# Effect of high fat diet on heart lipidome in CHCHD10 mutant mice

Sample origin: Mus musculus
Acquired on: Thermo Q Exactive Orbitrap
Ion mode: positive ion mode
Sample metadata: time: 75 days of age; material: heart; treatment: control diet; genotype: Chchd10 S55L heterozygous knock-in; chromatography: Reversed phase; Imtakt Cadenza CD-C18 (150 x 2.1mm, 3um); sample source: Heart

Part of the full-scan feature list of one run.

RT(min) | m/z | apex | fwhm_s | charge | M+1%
7.37 | 354.3360 | 3.6e5 | 15 | 1 | 29
7.37 | 407.2550 | 2.4e5 | 6 | - | -
7.39 | 498.4143 | 1.3e6 | 8 | 1 | 35
7.39 | 537.3328 | 5.2e5 | 6 | - | -
7.39 | 608.3916 | 4.2e5 | 12 | 1 | 41
7.41 | 622.4073 | 1.2e6 | 13 | - | -
7.41 | 872.6283 | 1.1e6 | 7 | 1 | 54
7.41 | 371.1002 | 8.3e5 | 7 | - | -
7.41 | 666.3085 | 5.1e5 | 5 | - | -
7.41 | 515.3514 | 3.6e5 | 5 | - | -
7.41 | 355.0690 | 3.1e5 | 6 | - | -
7.41 | 628.4975 | 2.7e5 | 8 | - | -
7.43 | 682.3277 | 5.0e5 | 14 | - | -
7.43 | 630.3056 | 2.9e5 | 15 | - | -
7.44 | 507.3609 | 1.6e6 | 8 | - | -
7.44 | 1154.6916 | 1.2e6 | 9 | 1 | 110
7.44 | 554.1753 | 9.7e5 | 9 | 1 | 51
7.44 | 679.4756 | 9.6e5 | 12 | - | -
7.44 | 850.5209 | 7.0e5 | 9 | 2 | 125
7.44 | 780.5553 | 6.3e5 | 9 | - | -
7.44 | 687.2781 | 5.7e5 | 12 | - | -
7.44 | 442.3882 | 2.6e5 | 9 | - | -
7.44 | 592.3433 | 2.3e5 | 14 | - | -
7.46 | 808.0318 | 2.8e6 | 8 | 2 | 83
7.46 | 1070.2161 | 2.4e6 | 6 | - | -
7.46 | 805.0243 | 8.9e5 | 7 | - | -
7.46 | 1112.7046 | 7.6e5 | 5 | - | -
7.46 | 550.8264 | 7.4e5 | 10 | 2 | 97
7.46 | 1059.2223 | 7.1e5 | 6 | - | -
7.46 | 758.5603 | 6.5e5 | 3 | - | -
7.46 | 637.3387 | 3.2e5 | 9 | - | -
7.46 | 487.2771 | 3.0e5 | 9 | - | -
7.48 | 1085.6872 | 3.0e6 | 8 | 1 | 72
7.48 | 614.3395 | 2.0e6 | 14 | 1 | 55
7.48 | 482.3238 | 1.6e6 | 9 | 1 | 23
7.48 | 543.3416 | 1.2e6 | 9 | 2 | 77
7.48 | 608.3230 | 1.1e6 | 13 | 1 | 61
7.48 | 552.3283 | 9.9e5 | 7 | - | -
7.48 | 1074.6921 | 9.5e5 | 6 | 2 | 141
7.48 | 813.0111 | 8.2e5 | 5 | - | -
